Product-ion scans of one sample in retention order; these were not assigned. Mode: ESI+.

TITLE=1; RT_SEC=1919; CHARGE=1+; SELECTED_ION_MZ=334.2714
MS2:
316.3609	999
113.0234	274
121.0790	215
276.1728	180
258.1952	152
299.7923	126
150.1604	106
96.0202	85
136.1820	73
134.9620	66
304.3019	54
292.2711	46

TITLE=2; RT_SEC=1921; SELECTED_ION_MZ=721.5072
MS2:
606.8265	999
184.1143	471
703.5103	425
623.7072	420
637.3590	380
413.7385	317
494.2905	291
584.7835	250
704.4426	240
374.3746	240
663.5630	219
495.4709	197
672.0444	196
685.7627	173
636.3812	167
452.4321	160
661.1276	157
659.3813	153
463.4079	148
414.6883	142
644.7499	130
455.3491	128

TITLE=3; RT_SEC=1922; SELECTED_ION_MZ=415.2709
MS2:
415.2717	999
302.1441	696
301.1407	299
189.0159	126
303.1470	120
190.0201	73
171.0052	52
172.0075	41
330.2437	28

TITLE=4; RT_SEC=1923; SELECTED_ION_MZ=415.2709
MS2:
397.4297	999
302.2245	439
301.1689	383
229.1413	214
331.2142	195
188.9168	150
330.2605	131
398.4293	126
355.3578	109
357.1515	84
406.2009	82
303.2841	82
352.3644	66
191.1320	57
309.1880	51
370.4301	51
189.9911	50
273.1492	47
228.2360	44
365.1673	42
265.1662	40
285.1874	39

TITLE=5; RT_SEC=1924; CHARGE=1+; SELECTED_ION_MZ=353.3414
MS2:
335.3462	999
317.3589	295
149.0771	163
293.2401	100
191.1779	87
111.0971	78
123.1042	73
163.1624	63
277.2846	53
135.0746	53
323.3825	46
153.1195	45
227.2177	45
253.1310	41
95.0816	39
309.2802	37
259.1477	33
81.0969	30

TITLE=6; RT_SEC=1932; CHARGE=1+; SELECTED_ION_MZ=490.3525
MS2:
473.3929	999
472.5155	246
455.3227	215
329.2110	170
378.3500	86
454.4109	85
151.0857	68
357.2018	64
405.3347	57
430.4060	48
347.3405	46
360.0470	45
193.0403	39
434.2423	37
332.3032	37
456.4644	37
445.6594	33

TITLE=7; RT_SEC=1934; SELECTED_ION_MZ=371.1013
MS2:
355.0909	999
353.3561	445
129.0361	146
241.2187	143
147.0144	131
268.3139	102
311.2657	36
313.3100	33

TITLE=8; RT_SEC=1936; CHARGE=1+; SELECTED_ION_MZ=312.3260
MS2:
312.3259	999
253.8901	42
128.9531	8
271.9023	6

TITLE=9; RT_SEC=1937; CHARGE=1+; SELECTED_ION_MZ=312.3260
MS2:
294.2869	999
267.2649	176
242.2530	164
228.2896	153
277.2763	136
257.1707	134
210.1850	95
214.2250	91
252.1198	83
250.2701	79
135.1005	65
254.2188	64
165.2166	61
227.0671	61
115.0364	52
167.1905	52
235.8142	50
112.1391	45
266.2867	45
171.1116	44
70.9586	39
220.2668	38

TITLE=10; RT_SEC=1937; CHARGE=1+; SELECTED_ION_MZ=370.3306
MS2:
370.3350	999
97.1008	723
95.0852	501
109.1010	490
111.1167	400
352.3217	342
334.3101	305
328.3211	259
123.1171	225
340.3568	174
127.1115	150
113.0962	143
137.1329	124
149.0598	123
305.3226	117
106.0860	93
99.0800	88
141.1284	84
323.3302	76
125.1321	75
329.0138	58
151.1485	55

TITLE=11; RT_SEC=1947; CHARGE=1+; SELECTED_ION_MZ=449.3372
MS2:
431.4559	999
407.3794	194
432.9232	190
403.4812	173
389.4629	142
391.4482	78
413.4332	69
376.4435	61
289.3249	59
404.4662	58
365.2558	49
333.2465	44
393.2956	44
398.3637	39
317.3611	38
301.1168	34
207.2191	34
408.2330	30

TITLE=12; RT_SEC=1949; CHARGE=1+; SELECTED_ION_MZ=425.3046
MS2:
369.3461	999
407.4773	317
341.2671	272
408.3712	167
313.2148	99
323.3020	96
267.2303	79
397.3954	60
365.3016	54
325.6507	53
211.1234	51
245.2500	50
381.4251	47
340.2699	41
355.4254	34
368.7042	32
406.4095	32
367.4493	31
425.3059	31

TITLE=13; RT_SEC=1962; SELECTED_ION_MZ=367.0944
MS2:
95.0851	999
109.1012	881
128.9532	771
111.1167	765
121.1017	639
331.3487	613
278.9401	612
123.1156	611
223.7951	528
307.0535	499
244.1135	480
99.0174	413

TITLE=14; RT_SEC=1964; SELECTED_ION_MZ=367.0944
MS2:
349.4016	999
309.0559	664
339.8396	291
331.3225	280
307.2745	148
111.0125	138
281.3217	138
211.9369	113
311.3570	108
209.1342	102
261.2583	98
255.2188	94
307.9808	80
283.3538	74
179.1556	71
336.3584	70
164.0737	69
337.3615	68
207.1353	67
123.0360	66
227.1700	61
233.2293	60

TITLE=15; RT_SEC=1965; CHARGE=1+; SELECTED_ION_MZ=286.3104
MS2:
268.3057	999
269.2385	720
194.0027	639
199.1742	543
226.0418	383
202.2572	301
123.0190	271
168.0187	217
171.8676	216
177.0322	175
251.2412	148
207.2150	140
244.9266	139
104.9657	137
254.1738	61
179.0863	58

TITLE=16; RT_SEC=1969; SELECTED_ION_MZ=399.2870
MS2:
299.1601	999
381.4615	340
255.2071	266
199.0618	213
339.2349	112
273.2732	90
296.2885	87
279.3029	78
382.4507	67
321.1145	41
129.0665	41
343.2836	37
356.2421	36
325.2710	35
227.1675	30

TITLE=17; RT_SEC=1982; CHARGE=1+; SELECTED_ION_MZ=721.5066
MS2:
606.7836	999
704.5587	763
184.0368	743
661.3992	653
636.3731	478
597.6818	440
703.7687	401
450.1727	304
430.3025	276
663.9245	262
624.6323	207
603.2296	190
634.8800	186
465.4844	185
547.6786	179
685.6187	176
650.4386	173
551.8118	161
627.6606	160
590.7901	144
294.2749	127
451.5283	119

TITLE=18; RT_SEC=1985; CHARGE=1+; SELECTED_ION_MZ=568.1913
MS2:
519.2999	999
551.5908	710
371.1893	616
507.5485	515
550.5276	447
549.8709	267
508.5829	193
503.0631	144
505.6137	135
518.5991	123
247.1935	116
309.2427	115
509.3971	111
490.1881	107
510.1868	104
397.2960	100
414.0982	98
511.3226	93
240.2365	87
355.2320	79
392.4614	77
162.8744	68

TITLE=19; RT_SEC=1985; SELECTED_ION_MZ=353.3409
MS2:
353.3366	999
109.1009	490
149.1322	353
123.1169	218
111.1167	197
125.0961	195
97.1011	174
335.3328	172
191.1799	171
151.1478	162
137.1322	158
95.0853	132
135.1167	103
125.1326	88
121.1012	86
90.0597	76
317.3211	71
128.9537	70
127.8569	69
343.2888	64
114.0726	64
305.1066	63

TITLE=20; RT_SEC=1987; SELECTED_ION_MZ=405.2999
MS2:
387.4160	999
247.2117	397
127.0708	315
279.1230	303
261.2073	296
149.1537	205
345.3307	203
113.1473	193
289.1603	168
293.2208	123
195.1100	117
265.2510	111
303.3246	111
347.3628	106
99.1158	91
307.2736	86
360.4061	78
123.0942	70
359.4258	62
135.1514	60
166.9567	59
179.2289	56

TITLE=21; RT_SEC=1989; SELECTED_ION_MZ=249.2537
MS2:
132.0765	999
118.1290	270
161.0824	145
231.1638	140
176.1473	69
232.2147	56
109.1260	37
131.1454	36

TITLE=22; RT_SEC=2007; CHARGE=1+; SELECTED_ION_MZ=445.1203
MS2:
429.1208	999
427.3249	249
436.9211	118
387.3498	88
428.4017	72
359.0658	48
307.2402	46
247.1683	38
384.6693	35
385.3372	34
341.1567	32

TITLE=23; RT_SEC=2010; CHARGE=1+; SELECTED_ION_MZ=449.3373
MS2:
431.5034	999
389.3704	399
413.4312	181
375.4103	148
433.3488	134
309.2297	95
376.4464	83
179.0324	73
421.6550	72
430.4832	72
123.0613	70
247.2669	54
141.0896	53
403.4634	53
305.3205	52
277.3414	51
440.4976	42
163.1837	42
373.1937	41
109.0123	41
263.2967	38
235.2229	36

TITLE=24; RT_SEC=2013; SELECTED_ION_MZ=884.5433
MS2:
227.1652	999
797.5754	882
866.9484	579
625.6438	530
271.2631	493
866.2618	430
525.2465	389
823.6808	362
701.6929	351
840.6558	343
601.1541	342
841.4293	310
838.8103	300
677.6497	299
521.2769	284
475.2717	263
530.7503	241
824.8540	234
829.1956	231
626.6111	223
799.2603	205
573.4849	198

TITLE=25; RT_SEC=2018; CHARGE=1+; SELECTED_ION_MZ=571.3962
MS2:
553.5636	999
554.5541	524
203.1033	454
562.9654	260
513.5419	240
511.5638	192
530.3716	187
510.7251	185
487.3820	183
413.3461	154
514.5181	145
552.3123	129
440.7930	126
509.7575	116
289.1917	115
311.3214	112
347.2631	107
494.8673	98
467.5734	95
199.1546	95
457.3495	94
371.2200	89

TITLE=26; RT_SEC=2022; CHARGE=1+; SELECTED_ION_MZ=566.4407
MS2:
369.4510	999
549.4234	296
548.5580	282
557.7041	105
503.4402	82
481.7561	66
480.4722	56
508.6813	55
488.4606	46
510.2666	44
484.7200	40
511.3987	35
531.5433	33
521.5966	32

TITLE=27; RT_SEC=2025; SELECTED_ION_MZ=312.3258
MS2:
294.3380	999
270.2146	381
285.2773	311
183.1118	241
252.1580	204
237.2493	201
100.0956	193
253.2313	175
227.1456	167
95.0679	131
231.1222	114
110.0845	107
281.2170	105
266.1113	97
121.0273	89
167.1945	76
136.1782	65
142.1725	64
109.0632	60
156.1759	53
170.0934	53
111.0651	49

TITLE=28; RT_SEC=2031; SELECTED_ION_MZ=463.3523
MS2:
445.4591	999
446.3332	634
403.4534	241
405.3802	200
447.2951	98
418.9702	81
417.4735	81
455.1252	68
407.3450	63
327.3292	59
191.0901	56
183.0089	51
321.3685	50
357.6864	46
248.1506	36
431.4411	36
389.3970	35
193.1465	35
378.2641	35
427.3842	34
348.3092	34
211.0927	32

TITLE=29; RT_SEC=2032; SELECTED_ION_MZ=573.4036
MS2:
555.4889	999
556.5077	418
513.2238	308
515.3251	251
327.3732	243
203.0551	240
447.1466	195
457.3211	179
557.3487	162
526.6942	152
394.4401	145
553.5300	142
158.0457	136
517.3455	135
204.0126	130
383.2778	121
356.2261	110
494.8802	106
565.1605	101
441.5247	89
543.4407	89
428.4724	88

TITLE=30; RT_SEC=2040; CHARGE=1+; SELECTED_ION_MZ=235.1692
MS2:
118.0729	999
189.1801	131
177.1777	90
193.0993	87
133.0674	65
128.8917	61
95.0476	54
103.1126	50
218.1004	37
151.0652	36
113.1199	30

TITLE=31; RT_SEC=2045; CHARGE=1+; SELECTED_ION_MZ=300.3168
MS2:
282.2756	999
240.2162	985
170.0934	475
243.9875	399
142.1763	287
265.1151	286
283.1594	276
159.1259	254
196.0524	235
245.9544	229
213.2086	212
184.1978	209
240.9394	200
86.0924	196
125.0999	195
171.1364	181
264.0450	178
73.0578	141
247.2612	140

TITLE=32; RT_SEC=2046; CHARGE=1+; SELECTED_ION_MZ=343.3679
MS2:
240.2110	999
283.2815	323
160.0431	233
325.2522	226
269.0754	179
326.3012	160
299.2878	155
182.9491	145
137.0453	138
189.1039	136
211.1147	115
284.9402	79
268.2928	75
300.8786	71
177.2272	71
284.1603	70
174.9893	65
243.0671	61
308.2286	61
327.1713	58
143.0149	54
282.1497	54

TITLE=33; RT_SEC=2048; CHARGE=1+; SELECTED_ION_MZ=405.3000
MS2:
247.0104	999
289.1715	660
148.9569	578
99.0482	481
141.0836	463
387.4091	434
261.0198	410
113.0449	373
127.0816	362
85.1041	360
275.1761	354
265.2142	269
71.0629	112
388.3795	101
293.1975	95
279.2455	93
321.3903	83
251.1089	74
359.3815	66
307.2496	64
233.1794	51
354.8424	48

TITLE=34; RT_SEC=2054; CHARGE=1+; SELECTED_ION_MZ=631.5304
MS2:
631.5290	999
518.4000	266
519.4026	194
432.3393	136
476.4020	97
433.3420	69
544.4648	54
431.3360	52
545.4675	47
517.3970	46
477.4052	32
475.3973	31
462.3393	20
616.5028	17
558.4799	17
488.4006	17
364.2784	14
463.3393	12
615.5046	12
501.4108	11
489.4049	10
557.4732	8

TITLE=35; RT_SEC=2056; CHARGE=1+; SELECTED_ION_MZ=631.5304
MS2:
518.4985	999
519.5029	909
432.4330	249
517.5434	199
433.4166	182
544.5874	159
545.5539	158
476.4745	121
431.4734	103
462.3865	79
489.5363	77
334.3276	75
475.4920	69
365.4070	50
364.4061	41
463.4515	40
477.5074	36

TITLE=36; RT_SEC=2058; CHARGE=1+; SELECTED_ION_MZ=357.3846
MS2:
340.3925	999
339.2735	881
312.3190	764
269.1955	161
301.2487	123
109.0116	116
287.1089	115
281.1024	112
257.0198	98
311.2426	98
241.1452	94
231.2419	91
327.0822	84
132.9989	78
163.2046	73
141.0862	72
137.0242	60
331.8517	58
315.2831	54
243.0169	53
287.7224	53
113.0160	52

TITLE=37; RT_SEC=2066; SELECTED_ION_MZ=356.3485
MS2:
356.3519	999
339.3255	328
338.3416	146
286.0103	57
295.2992	47
287.0049	33
95.0853	30
285.0116	26
128.9533	25
274.8983	17
91.8835	13
94.0808	13

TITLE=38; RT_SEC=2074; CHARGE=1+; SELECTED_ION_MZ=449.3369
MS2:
431.5063	999
389.3348	251
391.4271	175
404.3293	102
387.1985	63
263.2282	63
413.5034	61
109.0692	58
337.2945	53
142.0552	52
433.3861	45
265.2476	44
277.2658	41
290.3523	39
276.2605	37
279.2715	36
373.3191	32
139.1036	32

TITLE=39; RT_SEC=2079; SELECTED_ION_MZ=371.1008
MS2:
355.1266	999
259.1713	390
353.4010	164
241.1882	154
129.0631	146
147.0447	78
111.0475	51

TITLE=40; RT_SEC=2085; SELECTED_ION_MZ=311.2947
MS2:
293.2889	999
275.2669	205
227.1229	138
255.0774	82
294.2371	82
191.2021	64
199.2523	53
135.0936	50
213.2018	48
241.2112	45
251.1893	38
157.1212	37
109.0485	36
149.0642	30

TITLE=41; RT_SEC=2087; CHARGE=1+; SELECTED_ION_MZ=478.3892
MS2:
460.4761	999
300.3693	849
461.3370	823
459.8727	334
462.3673	217
450.6718	211
180.1743	188
436.2750	162
420.3414	158
165.1582	144
419.6657	136
109.1434	128
149.0033	126
368.2387	121
405.4447	117
224.1222	114
418.2970	111
254.1892	106
331.1204	104
155.0977	100
444.7548	100
407.2582	97

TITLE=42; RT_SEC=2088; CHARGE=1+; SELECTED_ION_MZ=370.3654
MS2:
352.3710	999
353.3607	166
355.1683	138
335.4091	100
123.0565	35
225.2204	35
110.0756	34
167.1904	33
328.2995	32

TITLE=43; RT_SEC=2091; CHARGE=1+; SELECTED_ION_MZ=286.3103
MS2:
269.3231	999
268.3241	623
227.0838	162
226.2411	135
163.1230	87
204.8772	78
241.1599	66
258.2368	59
244.9619	54
270.3334	50
252.2515	48
212.0782	42

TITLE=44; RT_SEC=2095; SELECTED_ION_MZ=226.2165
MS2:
208.1992	999
166.0930	787
179.1647	369
193.2011	256
190.0940	107
167.1021	103
181.1507	85
137.9199	62
155.1400	54

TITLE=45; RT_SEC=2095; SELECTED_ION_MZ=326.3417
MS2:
326.3416	999
266.9891	41
164.9196	32
98.9839	26
224.9791	26
266.0054	21
124.9796	20
285.0895	14
113.0866	14
288.7800	14
191.0350	14
179.9814	13
143.8481	13

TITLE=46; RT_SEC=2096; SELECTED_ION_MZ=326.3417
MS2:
251.0773	999
308.3353	404
291.2895	224
215.2345	211
281.2751	192
256.2503	148
282.0957	134
273.0170	101
258.1850	99
175.0933	90
306.3698	85
137.1211	66
292.1224	64
144.1369	62
169.1005	60
200.1701	55
168.1678	53
310.2936	53
284.2601	44
253.2275	43
112.9642	41
239.1006	40

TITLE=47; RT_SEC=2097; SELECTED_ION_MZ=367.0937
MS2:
349.3724	999
309.1566	436
348.4195	200
340.0327	184
123.0861	166
149.1976	107
125.1038	103
151.1593	101
137.1681	94
226.2486	94
163.1513	85
153.1118	74
109.1278	59
165.1972	54
97.1048	51
296.3219	47
310.7800	47
237.2394	46
205.1886	43
281.1574	43
111.1431	41
325.3450	36

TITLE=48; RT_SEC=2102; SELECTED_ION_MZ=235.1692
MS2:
217.1519	999
179.2095	352
137.9435	283
163.0294	251
177.1373	171
199.1923	139
175.1033	122
207.2199	75
125.0131	65
83.0467	37

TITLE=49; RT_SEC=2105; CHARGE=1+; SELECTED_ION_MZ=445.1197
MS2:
429.1454	999
427.5263	223
436.8387	120
359.1614	42
217.2222	32
307.2921	31

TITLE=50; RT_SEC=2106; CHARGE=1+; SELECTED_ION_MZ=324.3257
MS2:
306.3511	999
266.2676	383
307.1491	348
195.1367	336
226.2644	299
296.1843	281
281.9845	279
289.3569	273
212.2596	265
138.8916	260
207.2520	221
278.3003	195
95.0394	167
240.2995	131
235.1115	127
293.3368	117
288.2842	110
86.1174	77
295.2148	74
198.2010	63
249.2492	47
163.1690	39

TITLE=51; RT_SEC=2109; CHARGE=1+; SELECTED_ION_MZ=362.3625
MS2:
345.3962	999
270.3203	682
344.3825	497
326.3921	399
250.1899	388
263.3142	305
319.3078	295
162.1695	268
269.2397	247
194.2014	236
187.2243	235
132.0915	224
93.0290	221
278.1136	214
232.0417	161
268.2796	156
138.0373	153
290.2683	149
132.9473	145
248.0625	143
171.1504	141
247.2013	124

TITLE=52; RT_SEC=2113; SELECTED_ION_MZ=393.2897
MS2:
375.3575	999
309.2843	737
365.4375	460
376.3054	398
281.2375	389
149.0308	350
151.0694	270
150.0136	236
280.2449	210
357.4183	195
335.4072	182
167.1031	153
337.2319	149
319.3223	129
333.2451	123
295.3265	105
277.2855	104
165.1340	99
153.1484	99
279.3217	96
311.0093	94
113.1268	90

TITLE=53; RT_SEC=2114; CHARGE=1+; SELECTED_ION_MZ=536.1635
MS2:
281.0506	999
299.0613	922
149.0447	580
415.0361	425
104.1066	236
344.9760	219
221.0837	178
223.0634	134
341.0176	134
184.0730	130
359.0276	123
147.0657	100
326.9668	98
355.0674	97
240.0982	91
167.0553	90
291.0902	65
486.4059	64
329.7564	60
373.8904	59
361.9476	57
490.8618	56

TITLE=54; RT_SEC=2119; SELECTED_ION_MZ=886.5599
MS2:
485.4128	999
509.2701	905
827.8966	433
801.5601	338
869.0687	320
550.7531	224
703.5901	212
504.5177	202
783.6017	174
353.4189	160
701.7676	128
507.3483	125
868.0739	122
537.4992	118
812.5618	117
799.6182	112
860.6148	108
767.5972	104
826.2579	103
842.7855	103
689.5236	103
511.4461	101

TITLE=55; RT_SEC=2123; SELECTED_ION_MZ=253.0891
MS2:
235.1370	999
195.0147	274
207.1616	273
217.1901	173
211.0707	130
236.1873	121
193.0969	93
109.1411	82
139.1196	68
111.1212	54
165.0206	49
59.0696	48
97.0785	46
125.0959	46
152.9985	33
112.9289	32

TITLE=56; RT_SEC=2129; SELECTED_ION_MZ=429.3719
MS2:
411.4356	999
341.0764	999
373.2881	629
393.4456	510
319.0120	450
412.3786	397
303.2396	310
371.0924	276
359.0850	273
369.4297	234
402.1262	178
401.4769	176
341.9189	162
217.0961	144
144.9740	143
261.2637	125
229.1637	120
289.1954	118
313.0662	116
270.3160	109
343.2874	99
359.9602	97

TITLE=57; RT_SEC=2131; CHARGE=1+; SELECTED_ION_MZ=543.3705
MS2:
526.5737	999
525.4002	843
508.5170	542
496.4613	442
485.3591	201
487.3498	158
535.1031	144
484.3855	133
446.4726	110
431.4878	99
516.2604	94
459.3407	92
500.3637	91
524.7954	87
507.3705	85
461.6855	83
513.0927	78
418.5016	72
203.1065	71
411.2066	63
417.4915	61
436.4884	60

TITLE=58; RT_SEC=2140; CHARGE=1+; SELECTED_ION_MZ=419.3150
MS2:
293.0658	999
126.9968	844
275.2078	747
401.3971	561
149.0482	254
363.2422	199
279.1548	175
85.0723	174
71.0588	161
260.9257	133
362.3513	106
219.0170	90
402.2524	83
141.0946	78
307.1964	74
375.3659	74
113.1423	64
360.3411	56
173.0830	49
99.1203	47
299.2248	46
359.1732	45

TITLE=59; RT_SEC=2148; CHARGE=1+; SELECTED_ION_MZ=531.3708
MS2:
513.4702	999
401.3058	289
449.3943	279
471.5641	278
475.3540	270
295.1427	224
413.1463	196
487.3921	196
489.4390	195
443.2732	186
259.2310	181
514.5158	181
299.1088	179
371.2447	170
318.1686	170
331.3714	166
496.7007	160
193.0533	139
414.3192	139
374.3514	137
307.2998	136
384.3214	130

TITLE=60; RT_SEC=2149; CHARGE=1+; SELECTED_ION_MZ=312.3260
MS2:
295.2926	999
183.1959	425
253.3204	412
226.1880	278
303.2182	239
135.0533	228
131.9392	198
136.0557	180
268.8048	144
256.7704	129
252.1268	106
254.0214	102
251.3026	96
225.2114	95
133.1308	78
174.9057	75
97.0351	74
267.2607	70
284.2902	67
162.0958	63
99.0773	63
270.3091	62

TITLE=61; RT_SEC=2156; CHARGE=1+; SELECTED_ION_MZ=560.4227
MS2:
473.3611	999
542.5660	716
543.4927	424
541.5668	377
504.7821	347
501.3871	231
497.9295	231
507.3817	177
500.5402	158
242.2713	147
515.4248	135
371.1833	134
472.3119	130
295.3429	118
164.2002	113
443.4539	110
408.3783	108
419.0809	106
461.5378	106
397.4548	104
531.5565	103
249.1470	100

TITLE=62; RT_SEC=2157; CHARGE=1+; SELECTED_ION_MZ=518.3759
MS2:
417.2555	999
361.1927	653
473.3175	491

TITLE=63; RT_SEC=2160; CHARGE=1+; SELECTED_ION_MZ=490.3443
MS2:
473.4759	999
405.3179	392
481.5857	288
448.4265	264
430.3996	244
404.4577	234
401.0888	215
224.0182	199
378.4010	148
455.4156	136
277.9228	115
270.3053	97
363.3925	94
343.3130	94
175.1793	80
432.2992	78
152.0491	75
449.7112	72
286.2838	64
161.0314	57
322.3952	53
339.8870	47

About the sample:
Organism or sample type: Homo sapiens
MS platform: LTQ Orbitrap Velos
Preparation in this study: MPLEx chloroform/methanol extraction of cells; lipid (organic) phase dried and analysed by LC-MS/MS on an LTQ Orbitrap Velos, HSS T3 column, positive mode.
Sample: treatment: mock infection (no virus); method: lipidomics LC-MS/MS, positive mode, HSS T3, LTQ Orbitrap Velos; material: primary lung fibroblasts; time: 12 h
Dataset: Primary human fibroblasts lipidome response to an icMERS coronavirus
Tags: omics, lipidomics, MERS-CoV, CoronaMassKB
